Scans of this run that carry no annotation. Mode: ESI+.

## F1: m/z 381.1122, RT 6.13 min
95.0937: 6% | 97.0714: 7% | 100.0870: 7% | 105.0368: 6% | 107.0860: 6% | 135.1219: 10% | 149.1325: 7% | 173.1327: 6% | 207.1864: 6% | 208.1718: 7% | 234.1448: 6% | 309.2169: 7% | 379.3001: 11% | 381.1124: 100%.

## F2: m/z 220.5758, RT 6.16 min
92.9715: 10% | 105.0365: 100% | 106.0390: 16% | 160.9921: 17% | 161.9973: 10% | 163.0772: 64% | 163.1175: 9% | 175.0100: 10% | 179.0038: 38% | 197.0110: 10% | 209.0695: 50% | 209.9568: 11% | 215.0277: 11% | 218.0769: 17%.

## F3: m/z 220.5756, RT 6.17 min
99.0971: 14% | 105.0360: 100% | 105.0572: 13% | 160.9933: 19% | 163.0799: 40% | 164.0838: 14% | 175.1467: 18% | 176.0765: 15% | 179.0056: 12% | 183.9841: 12% | 197.0106: 18% | 209.0675: 52% | 215.0271: 14% | 218.0724: 13%.

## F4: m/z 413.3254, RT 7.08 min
95.0878: 4% | 121.1034: 4% | 159.1274: 6% | 177.1194: 5% | 206.1946: 4% | 207.1491: 5% | 213.1629: 4% | 221.2009: 4% | 255.9489: 4% | 271.2250: 4% | 393.2329: 4% | 395.3662: 8% | 397.3040: 5% | 413.3254: 100%.

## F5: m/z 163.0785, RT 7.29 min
82.9421: 26% | 98.1082: 23% | 105.0362: 100% | 107.0757: 36% | 114.9515: 24% | 129.9549: 25% | 163.0784: 81%.

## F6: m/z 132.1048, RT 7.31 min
86.0279: 16% | 86.0979: 100% | 88.8869: 6% | 100.0153: 6% | 101.8827: 6% | 113.9646: 14% | 118.0019: 17% | 121.0356: 22% | 132.1046: 95%.

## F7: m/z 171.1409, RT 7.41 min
109.1029: 24% | 111.1199: 20% | 113.0328: 18% | 113.9413: 22% | 125.0975: 28% | 128.9596: 11% | 130.1678: 21% | 142.9947: 18% | 149.9418: 15% | 155.0350: 27% | 171.1397: 100%.

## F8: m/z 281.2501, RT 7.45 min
83.0886: 56% | 109.1028: 45% | 125.1406: 53% | 133.1024: 53% | 154.1723: 38% | 158.0916: 38% | 165.1263: 78% | 175.1148: 35% | 179.1426: 54% | 211.1677: 50% | 245.2267: 71% | 246.2287: 42% | 263.2410: 100% | 281.2466: 53%.

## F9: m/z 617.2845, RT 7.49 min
83.0869: 10% | 105.0550: 9% | 111.0801: 11% | 153.0981: 10% | 157.1459: 11% | 177.1197: 16% | 197.0947: 11% | 211.1880: 11% | 265.1505: 10% | 351.1331: 11% | 614.4382: 12% | 614.4850: 12% | 615.4263: 22% | 617.2858: 100%.

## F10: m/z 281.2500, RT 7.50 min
95.0879: 54% | 97.1040: 93% | 111.1201: 100% | 125.1353: 52% | 141.1303: 58% | 149.0986: 51% | 151.1102: 81% | 163.1454: 57% | 165.1829: 72% | 181.1827: 54% | 207.1750: 53% | 208.1833: 59% | 245.2323: 87% | 263.2377: 68%.

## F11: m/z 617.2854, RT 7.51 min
133.0871: 57% | 203.0188: 46% | 237.1596: 36% | 243.1820: 46% | 283.1551: 52% | 323.1419: 40% | 375.0509: 41% | 413.3201: 34% | 439.3134: 40% | 441.3365: 33% | 561.2464: 100% | 614.4888: 59% | 615.4262: 73% | 615.4844: 40%.

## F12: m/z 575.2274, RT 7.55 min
180.9932: 49% | 235.0054: 18% | 237.0576: 27% | 261.1131: 38% | 261.1503: 21% | 262.9993: 54% | 337.1058: 100% | 338.1105: 22% | 365.1367: 33% | 366.1426: 17% | 427.3570: 17% | 505.2581: 31% | 557.4229: 16% | 573.4106: 20%.

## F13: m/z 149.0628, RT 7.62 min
99.9060: 7% | 105.0350: 52% | 106.0393: 5% | 113.0201: 5% | 114.9130: 3% | 116.9741: 9% | 126.9718: 8% | 131.0378: 3% | 149.0625: 100%.

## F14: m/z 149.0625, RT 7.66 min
82.0375: 3% | 98.9625: 4% | 105.0352: 23% | 106.0455: 3% | 115.9103: 4% | 133.1764: 2% | 146.0054: 5% | 149.0626: 100%.

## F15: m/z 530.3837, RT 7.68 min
149.0616: 76% | 175.1465: 58% | 193.1223: 67% | 227.1340: 84% | 251.0537: 68% | 251.1945: 74% | 275.1556: 100% | 389.1143: 54% | 416.4656: 50% | 495.3470: 52% | 497.3526: 52% | 511.3626: 65% | 513.3752: 84% | 527.3875: 61%.

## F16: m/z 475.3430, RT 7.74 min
97.1051: 47% | 123.1201: 41% | 132.1042: 39% | 175.1149: 39% | 241.2019: 44% | 383.2043: 42% | 411.3278: 58% | 413.3415: 60% | 429.3368: 100% | 430.3444: 49% | 439.3244: 51% | 441.3583: 57% | 457.3336: 56% | 475.3372: 60%.

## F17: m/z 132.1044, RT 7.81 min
86.0994: 52% | 87.1066: 7% | 109.0385: 3% | 111.0214: 10% | 113.9667: 7% | 115.1346: 1% | 118.9669: 6% | 123.9991: 9% | 132.1038: 100%.

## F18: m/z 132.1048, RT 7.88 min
86.0993: 100% | 87.1025: 13% | 111.0234: 17% | 112.0229: 20% | 113.0245: 12% | 117.9651: 17% | 118.9671: 13% | 120.0253: 8% | 123.0913: 9% | 124.1588: 16% | 124.9663: 5% | 132.1038: 97%.

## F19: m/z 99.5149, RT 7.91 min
81.5271: 39% | 99.5145: 100%.

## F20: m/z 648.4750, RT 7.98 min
99.0813: 4% | 117.0928: 12% | 149.0590: 6% | 166.1284: 6% | 175.1355: 14% | 189.1153: 4% | 204.1543: 9% | 233.1765: 14% | 251.1863: 6% | 253.1867: 4% | 291.2163: 8% | 337.1066: 100% | 338.1099: 9% | 613.4445: 5%.

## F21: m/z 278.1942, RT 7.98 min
91.0566: 32% | 105.0735: 18% | 106.0763: 18% | 117.0711: 18% | 175.9157: 21% | 190.0815: 22% | 204.0946: 19% | 205.0148: 21% | 205.0945: 22% | 216.0985: 20% | 218.1101: 19% | 233.1364: 50% | 234.1296: 20% | 278.1974: 100%.

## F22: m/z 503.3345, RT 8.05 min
103.0415: 7% | 149.0619: 6% | 172.1029: 5% | 203.1487: 6% | 229.1465: 6% | 237.1591: 5% | 313.2805: 7% | 321.2769: 7% | 460.3443: 7% | 461.2446: 6% | 483.3618: 6% | 500.3375: 6% | 501.3558: 14% | 503.3375: 100%.

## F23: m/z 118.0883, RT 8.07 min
107.5779: 10% | 118.0893: 100%.

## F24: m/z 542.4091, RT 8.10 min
105.0359: 17% | 149.0621: 100% | 149.0863: 24% | 150.0639: 16% | 157.1310: 17% | 174.0723: 16% | 245.1416: 30% | 253.1495: 32% | 293.2069: 19% | 527.4187: 17% | 539.3332: 17% | 539.4133: 16% | 540.4053: 27% | 542.4034: 25%.

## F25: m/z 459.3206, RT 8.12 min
118.0884: 14% | 163.1124: 8% | 189.1645: 8% | 223.2011: 8% | 275.2766: 10% | 291.0724: 8% | 333.2826: 8% | 348.1528: 9% | 391.3491: 8% | 397.3488: 8% | 425.3262: 11% | 445.3732: 10% | 457.3096: 11% | 459.3165: 100%.

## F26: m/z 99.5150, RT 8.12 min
79.0001: 44% | 98.0098: 100% | 99.5186: 43%.

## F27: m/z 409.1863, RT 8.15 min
97.9606: 12% | 110.1040: 13% | 116.0581: 23% | 119.0885: 12% | 133.0870: 13% | 133.1122: 12% | 149.1368: 12% | 172.1184: 100% | 191.1832: 21% | 194.1120: 11% | 204.0901: 51% | 253.1961: 13% | 322.1564: 12% | 332.1983: 11%.

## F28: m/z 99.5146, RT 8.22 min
88.0046: 42% | 99.5129: 100%.

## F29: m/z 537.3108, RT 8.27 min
141.0781: 17% | 143.1109: 51% | 159.1207: 17% | 173.1294: 17% | 176.9214: 16% | 222.9663: 21% | 246.1884: 17% | 282.2787: 17% | 309.2862: 17% | 337.1136: 20% | 529.8667: 19% | 534.3849: 30% | 535.4119: 32% | 537.3102: 100%.

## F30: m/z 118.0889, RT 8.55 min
104.7457: 3% | 118.0877: 100%.

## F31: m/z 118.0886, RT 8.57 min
98.3703: 12% | 118.0896: 100%.

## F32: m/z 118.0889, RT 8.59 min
100.0552: 6% | 118.0896: 100%.

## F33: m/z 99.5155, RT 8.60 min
75.9853: 34% | 99.5126: 100%.

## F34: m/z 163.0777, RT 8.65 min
92.9810: 31% | 105.0377: 61% | 114.9557: 40% | 163.0793: 100%.

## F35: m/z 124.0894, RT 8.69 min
102.0993: 12% | 124.0897: 100%.

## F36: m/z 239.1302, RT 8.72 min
86.0832: 30% | 105.0379: 39% | 117.0925: 85% | 123.0470: 33% | 123.0625: 40% | 125.1018: 46% | 143.1064: 32% | 151.1491: 47% | 153.0564: 40% | 163.0786: 100% | 164.0770: 38% | 170.1243: 28% | 181.0835: 41% | 222.1715: 37%.

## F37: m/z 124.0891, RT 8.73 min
77.1104: 7% | 85.9191: 7% | 86.9410: 6% | 97.0791: 6% | 107.0653: 9% | 112.0543: 7% | 124.0901: 100%.

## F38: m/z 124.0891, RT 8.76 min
83.0587: 9% | 107.0632: 3% | 119.8814: 8% | 124.0893: 100%.

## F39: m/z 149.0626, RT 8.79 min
91.0551: 13% | 105.0373: 24% | 107.9949: 8% | 113.0623: 8% | 116.9763: 6% | 118.9690: 6% | 149.0638: 100%.

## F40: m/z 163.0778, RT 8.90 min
83.0054: 42% | 105.0349: 100% | 105.0631: 33% | 116.9548: 26% | 117.0709: 28% | 135.1217: 38% | 146.9628: 30% | 149.0425: 38% | 163.0788: 91%.

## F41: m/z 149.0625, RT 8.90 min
105.0357: 26% | 116.9720: 10% | 117.9738: 11% | 130.9514: 6% | 149.0631: 100%.

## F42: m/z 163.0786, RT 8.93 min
105.0359: 70% | 116.9699: 23% | 135.9688: 24% | 144.9792: 16% | 163.0782: 100%.

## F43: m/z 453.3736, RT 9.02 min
95.0870: 23% | 97.1006: 21% | 109.1053: 23% | 131.0902: 22% | 167.0657: 22% | 189.1701: 34% | 201.1670: 33% | 213.1698: 20% | 215.1802: 36% | 216.1858: 23% | 322.3522: 20% | 409.3524: 20% | 421.3408: 24% | 453.3735: 100%.

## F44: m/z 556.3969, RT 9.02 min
99.0823: 52% | 108.0889: 90% | 115.0774: 88% | 117.0950: 94% | 137.1089: 72% | 157.1248: 35% | 166.1302: 57% | 175.1336: 100% | 195.1482: 44% | 204.1560: 37% | 233.1773: 48% | 349.2636: 48% | 395.3673: 36% | 505.3449: 50%.

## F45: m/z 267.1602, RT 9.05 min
99.0506: 20% | 166.1011: 14% | 173.1372: 19% | 199.8475: 20% | 203.0723: 13% | 211.0985: 17% | 213.0989: 12% | 221.1682: 14% | 247.9161: 17% | 249.1194: 12% | 267.1600: 100%.

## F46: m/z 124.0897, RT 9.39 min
83.0598: 4% | 107.0674: 6% | 124.0893: 100%.

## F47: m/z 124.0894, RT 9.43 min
93.9494: 4% | 99.9416: 5% | 124.0895: 100%.

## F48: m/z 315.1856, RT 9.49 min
80.0577: 12% | 90.0736: 13% | 105.0550: 20% | 106.0597: 11% | 138.0964: 9% | 149.0901: 100% | 150.0972: 26% | 151.0974: 10% | 155.0920: 10% | 172.0708: 10% | 173.1286: 9% | 255.2065: 12% | 279.2917: 10% | 286.0700: 10%.

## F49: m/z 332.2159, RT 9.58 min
80.9638: 3% | 105.0544: 11% | 149.0914: 100% | 149.1404: 3% | 149.9702: 3% | 150.0946: 15% | 151.0956: 4% | 151.1609: 3% | 314.3408: 4% | 315.1795: 3% | 315.2790: 4% | 316.2752: 3% | 330.2281: 3% | 330.3943: 4%.

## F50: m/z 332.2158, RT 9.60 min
104.0568: 3% | 105.0569: 12% | 106.0578: 3% | 125.1237: 3% | 148.1238: 4% | 149.0915: 100% | 150.0940: 15% | 151.1265: 3% | 247.2164: 2% | 265.1921: 3% | 295.2617: 2% | 315.1811: 5% | 330.2215: 3% | 330.3082: 3%.

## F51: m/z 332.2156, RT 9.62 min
105.0567: 11% | 122.8834: 3% | 127.1375: 4% | 132.1327: 4% | 137.1520: 4% | 149.0916: 100% | 150.0950: 11% | 151.0487: 4% | 151.1318: 4% | 225.0564: 4% | 228.0486: 4% | 255.2131: 4% | 296.3284: 4% | 315.2513: 4%.

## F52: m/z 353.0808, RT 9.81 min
152.0720: 38% | 152.1406: 32% | 154.0862: 31% | 172.1162: 37% | 209.1193: 27% | 333.1990: 34% | 334.3049: 41% | 337.1913: 30% | 343.8561: 36% | 351.1249: 71% | 351.2195: 100% | 351.2639: 34% | 351.2900: 47% | 353.0824: 70%.

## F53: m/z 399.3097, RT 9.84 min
149.0257: 8% | 150.9049: 8% | 151.1150: 8% | 184.8911: 8% | 190.9072: 14% | 195.0603: 8% | 244.1220: 7% | 287.2167: 8% | 308.1862: 8% | 321.2863: 8% | 322.3240: 9% | 338.3420: 11% | 355.1978: 12% | 399.3112: 100%.

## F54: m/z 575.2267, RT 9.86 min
242.2870: 8% | 249.1669: 6% | 261.1107: 50% | 261.1815: 7% | 262.1126: 16% | 336.4181: 6% | 337.1068: 100% | 338.1091: 12% | 365.1393: 41% | 366.1391: 11% | 367.1397: 12% | 564.3910: 9% | 573.3641: 6% | 573.5227: 6%.

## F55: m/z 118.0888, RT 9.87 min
83.5406: 29% | 85.5236: 32% | 118.0877: 100%.

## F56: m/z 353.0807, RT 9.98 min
124.9038: 18% | 169.0032: 17% | 181.9777: 21% | 214.9190: 14% | 225.8872: 17% | 230.1442: 22% | 231.1423: 16% | 248.8776: 15% | 266.9334: 15% | 287.8767: 16% | 293.1791: 16% | 314.9184: 16% | 336.1910: 15% | 353.0776: 100%.

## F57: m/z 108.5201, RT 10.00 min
77.0039: 6% | 78.0018: 10% | 82.9980: 6% | 86.0093: 21% | 87.0064: 100% | 88.0099: 6% | 90.9052: 4% | 90.9494: 10% | 95.0117: 8% | 96.0117: 35% | 98.0167: 24% | 99.0136: 4% | 99.9525: 5% | 102.9931: 4%.

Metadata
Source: Homo sapiens
MS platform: maXis
Preparation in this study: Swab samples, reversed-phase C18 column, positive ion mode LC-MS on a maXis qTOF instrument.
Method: C18 column, positive mode, maXis
Material: swab, mouth
Dataset: Surferbiome Morocco
Accession: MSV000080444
